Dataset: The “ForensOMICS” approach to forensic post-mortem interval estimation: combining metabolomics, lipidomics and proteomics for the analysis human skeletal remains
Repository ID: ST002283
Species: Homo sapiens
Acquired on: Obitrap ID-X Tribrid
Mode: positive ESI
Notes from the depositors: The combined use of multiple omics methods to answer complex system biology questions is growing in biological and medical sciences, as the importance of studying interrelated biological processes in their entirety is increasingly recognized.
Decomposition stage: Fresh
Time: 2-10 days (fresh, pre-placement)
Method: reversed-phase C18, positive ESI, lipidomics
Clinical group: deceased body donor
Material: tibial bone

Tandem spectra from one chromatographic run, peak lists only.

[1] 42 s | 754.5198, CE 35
strong (>30%): 87.0437 89.0594 108.0173 115.1369 136.9335 324.8182 431.3863 525.6700

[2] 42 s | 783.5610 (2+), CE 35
strong (>30%): 147.3477 147.3569 147.3663 147.3761 173.4565 173.4660 1285.3671 1517.2716
medium (5-30%): 141.8219 147.3282 147.3370 147.3863 163.7037 180.2650 252.9173 261.1614 270.0891 294.5800 294.6516 488.2431 764.3088 786.2678 868.7372

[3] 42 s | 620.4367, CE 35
strong (>30%): 89.0595 133.0856 603.4079 620.4401
medium (5-30%): 82.0757 121.0644 147.0801 277.2156 491.2856 572.2240

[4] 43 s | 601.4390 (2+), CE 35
strong (>30%): 173.4614
medium (5-30%): 115.7396 117.0908 119.1140 121.5416 124.1051 124.4403 133.0857 136.0698 154.5916 174.7581 175.3263 177.1117 181.8145 193.6985 320.1487 343.0972 412.8646 417.2582 671.7751 851.7362

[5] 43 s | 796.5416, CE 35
strong (>30%): 227.2006 796.5460
medium (5-30%): 89.0594 143.9390 169.1211 329.7480 358.0666

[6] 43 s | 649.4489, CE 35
strong (>30%): 649.4495
medium (5-30%): 93.8800 98.0130 100.8866 103.8939 123.1079 224.1651 289.7688

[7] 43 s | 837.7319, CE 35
strong (>30%): 89.0595 89.8924 104.8498 118.0335 129.1529 140.9688 208.9540 261.2163

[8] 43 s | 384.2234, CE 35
strong (>30%): 103.0387 117.0908 164.9205 171.7959 175.1326
medium (5-30%): 78.9616 133.0849 187.1896 253.1035

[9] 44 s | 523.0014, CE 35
strong (>30%): 82.0024 89.0595 124.1218 130.1483 175.0202 334.3488 371.2024 437.0809 455.1707 467.1968 477.3174 503.0998

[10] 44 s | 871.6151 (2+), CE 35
strong (>30%): 173.4550 173.4643
medium (5-30%): 172.9910 192.3766 291.5677 311.8100 397.8712 416.2179 430.0185 549.0144 735.6182 1026.8724

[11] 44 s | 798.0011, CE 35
strong (>30%): 94.1031 154.8328 158.9622 159.9350 221.1492 227.2006 286.9703 308.7054 396.1267 585.2906 761.4606

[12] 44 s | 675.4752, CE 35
strong (>30%): 89.0594 112.0811 115.9000 117.9653 133.0859 162.1931 205.1351 223.0586 383.7267 392.8996 449.9106 452.3323 626.4354

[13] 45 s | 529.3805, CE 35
strong (>30%): 82.9583 89.0594 125.9692 133.0859 152.8239 177.1122 182.2350 190.9948 258.0689 475.9881

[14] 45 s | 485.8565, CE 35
strong (>30%): 89.0593 89.9818 90.0627 133.0852 177.1111

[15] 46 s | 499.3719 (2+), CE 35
strong (>30%): 147.3568 173.4613
medium (5-30%): 127.0513 133.0857 135.0792 147.3378 147.3472 147.3674 147.3761 147.3861 154.4428 164.9203 180.6961 189.9156 190.6369 225.8501 226.8909 251.0787 291.1642 293.3091 294.8770 310.3208 322.3658 362.8645 376.0018 391.6317 583.6296 818.4061

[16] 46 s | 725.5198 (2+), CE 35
strong (>30%): 133.0856 173.4594 177.1119
medium (5-30%): 132.6129 155.0991 171.1146 172.2230 177.1193 194.1569 206.4632 206.8027 221.1379 236.4296 249.4362 261.3407 265.1643 309.1907 341.3416 545.2610 589.1247 916.5681 1004.6279 1006.5967 1048.6478 1212.8715

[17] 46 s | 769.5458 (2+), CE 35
strong (>30%): 133.0855 173.4629
medium (5-30%): 131.1311 133.8998 148.3770 177.1118 204.4940 221.1384 236.5970 251.6646 268.6002 309.1898 334.9376 353.2161 441.0030 695.5172 761.5334 769.5450 916.5588 917.5639 1087.1808 1136.6908 1136.9731 1168.8406 1330.9438 1347.0516 1475.1243 1504.7582

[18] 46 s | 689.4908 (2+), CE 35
strong (>30%): 133.0856 173.4575 173.4670
medium (5-30%): 125.7236 131.0702 134.0890 139.3708 158.7559 162.5831 177.1117 187.9901 234.0890 315.5470 354.4951 398.0032 423.7959 529.1608 681.9805 723.9108 832.7716 984.6427 1127.0801

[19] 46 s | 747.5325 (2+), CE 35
strong (>30%): 133.0856 173.4558 173.4655
medium (5-30%): 131.3237 134.0890 134.3999 136.9665 145.6052 154.0506 172.0786 177.1117 185.3069 186.2231 187.9221 208.1390 221.1376 277.4366 289.7693 342.3801 731.5355 740.0261 785.9935 1102.8665 1288.5284

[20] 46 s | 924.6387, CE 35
strong (>30%): 99.0791 105.9073 133.0856 202.8716 234.0707 256.1922 263.7597 307.0737 509.2874 545.2600 803.5281 856.4409 904.1054

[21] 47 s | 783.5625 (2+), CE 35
strong (>30%): 173.4586
medium (5-30%): 133.0855 134.6233 157.9983 173.4678 184.6359 195.8309 225.4747 951.5375 1153.3932

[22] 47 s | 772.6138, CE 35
strong (>30%): 85.1012 88.8829 89.0594 102.9769 104.1016 110.0232 112.9685 115.9749 122.0424 127.0946 133.0853 148.9024 163.9220 196.0822 219.9710 241.2163 318.0382 345.7770 577.5281

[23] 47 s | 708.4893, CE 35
strong (>30%): 89.0599 439.2064 495.2691 551.3271 607.3943 663.4567 708.4977
medium (5-30%): 82.9980 87.9055 100.9147 133.0863 145.9925 238.9192 284.2112 327.0799 358.9308 372.2052 383.1436 458.1364 540.1959 691.4655

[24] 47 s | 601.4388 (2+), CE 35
strong (>30%): 173.4602
medium (5-30%): 133.0855 134.0890 134.1436 141.6862 141.8803 154.8402 157.3022 161.7139 163.3436 166.0414 177.1115 193.1342 227.9152 233.4153 245.9839 365.4869 1136.7921
weak (<5%): 139.1161

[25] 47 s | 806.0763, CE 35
strong (>30%): 89.0594 127.0891 133.0856 170.2033 177.1104 178.2114 359.0037 500.7493 508.9467 519.9711
medium (5-30%): 87.0438 94.9004

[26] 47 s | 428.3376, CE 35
strong (>30%): 73.9274 90.8828 103.0385 109.9314 115.9818 247.9990 363.6540 371.9368

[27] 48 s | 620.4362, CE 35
strong (>30%): 89.0595 603.4110 620.4401
medium (5-30%): 133.0856 135.0802 177.1118 197.0186 208.9931 233.1897 277.2156 315.2014 323.3273 491.2851

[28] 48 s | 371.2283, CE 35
strong (>30%): 67.0041 71.0854 111.0437 138.1722 147.0648 159.9955 164.9209 227.9614 307.3362 337.2932 358.7914

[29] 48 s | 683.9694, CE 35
strong (>30%): 89.0595 100.8834 124.1560 133.0858 219.7838 269.2425 301.8882 429.0876 474.8870 523.8748 649.9288

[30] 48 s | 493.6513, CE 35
strong (>30%): 89.0595 94.9567 139.9732 146.0267 162.1776 193.8131 246.2345 257.0977 260.7987 290.9259 293.7540 337.3205 375.9080

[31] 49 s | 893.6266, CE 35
strong (>30%): 173.4576 173.4671
medium (5-30%): 104.2122 112.4317 139.4514 148.6662 157.7662 177.1127 185.4926 193.3761 195.6601 238.5557 344.5491 708.1669 761.8379
weak (<5%): 104.5415 107.5594

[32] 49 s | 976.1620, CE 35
strong (>30%): 145.8269 257.3077 289.1768 567.6703 570.7819

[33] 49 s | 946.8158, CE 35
strong (>30%): 131.8893 133.0859 162.8741 172.1985 184.1672 530.9030 573.0042 677.5618 682.5579 730.9462

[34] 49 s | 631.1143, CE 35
strong (>30%): 86.0070 89.0595 133.0855
medium (5-30%): 80.0381 462.2920

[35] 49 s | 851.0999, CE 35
strong (>30%): 97.0272 107.0463 124.1452 225.9832 242.8121 338.7717 395.8604

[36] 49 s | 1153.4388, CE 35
strong (>30%): 129.0316 203.8017 273.0049 315.0450 426.6508 537.7191 1042.7003

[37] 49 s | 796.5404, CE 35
strong (>30%): 227.2007 796.5429
medium (5-30%): 109.9898 128.1187 133.0853 143.1415 183.9345 245.9898 354.9121

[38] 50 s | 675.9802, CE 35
strong (>30%): 89.0594 133.0858 192.1998 194.2277 309.2364

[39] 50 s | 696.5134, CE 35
strong (>30%): 89.0595 89.9108 100.1298 133.0858 288.8243 338.3672 392.9654 492.8229 619.3599

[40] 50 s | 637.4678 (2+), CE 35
strong (>30%): 173.4628
medium (5-30%): 119.1087 124.6303 127.2839 133.0856 160.5370 170.1944 181.1180 250.3819 424.7815 632.0120 779.5383 997.5835 1126.4510 1131.6925

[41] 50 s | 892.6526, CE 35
strong (>30%): 98.0957 98.9368 121.9901 133.0858 524.8604

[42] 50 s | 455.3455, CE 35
strong (>30%): 89.0594 109.8418 133.0857 292.1247 385.1769

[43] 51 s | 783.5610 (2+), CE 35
strong (>30%): 173.4554 173.4650
medium (5-30%): 130.9980 133.0859 134.5910 154.6876 157.7848 183.2579 210.3766 221.4212 281.1216 320.8225 511.0867 1372.8140 1522.0525

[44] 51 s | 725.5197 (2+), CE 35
strong (>30%): 173.4625
medium (5-30%): 128.0139 133.0854 135.7170 136.5165 138.0566 141.0651 142.0089 143.6768 152.0563 153.2819 155.4399 156.5368 167.8505 176.6778 177.1116 214.9953 224.0886 258.0588 285.4961 287.5350 303.6636 396.1985 433.9774 441.0842 506.6516

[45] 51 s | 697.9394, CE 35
strong (>30%): 87.9110 89.0594 104.8608 133.0853 190.0450 205.2425 224.7718 276.9741 344.7369 470.1494 503.3994 627.5900

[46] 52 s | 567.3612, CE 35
strong (>30%): 89.0594 100.0468 117.9822 362.8641 372.7287 492.2946 505.4839

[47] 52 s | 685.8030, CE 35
strong (>30%): 89.0595 91.0840 133.0858 194.7969 204.8533 251.9725 262.9769 310.7633 363.9796 594.4224 678.7928
medium (5-30%): 121.1526 147.0485 201.9901 432.8502 611.4670

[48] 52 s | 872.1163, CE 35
strong (>30%): 99.0377 130.8316 133.0855 134.9199 142.0885 222.0110 251.0134 251.1411 294.3671 387.2918

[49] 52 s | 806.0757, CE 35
strong (>30%): 89.0595 104.0813 112.9422 121.1086 133.0858 136.0428 175.1359 263.0201 293.1339 300.3434 514.7590 654.3452
medium (5-30%): 96.0539

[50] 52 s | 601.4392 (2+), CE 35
strong (>30%): 133.0857 147.3560 173.4577 173.4668 177.1117
medium (5-30%): 122.4542 130.6200 142.4225 147.3275 147.3372 147.3462 147.3652 147.3752 148.3010 173.3554 179.1176 200.4613 212.7450 219.5268 221.1382 222.0728 264.7385 288.5483 366.9011 385.5253 420.0013 722.9745 970.7122

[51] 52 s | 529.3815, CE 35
strong (>30%): 71.0854 89.0595 113.0209 124.1016 130.0719 133.0856 350.1450
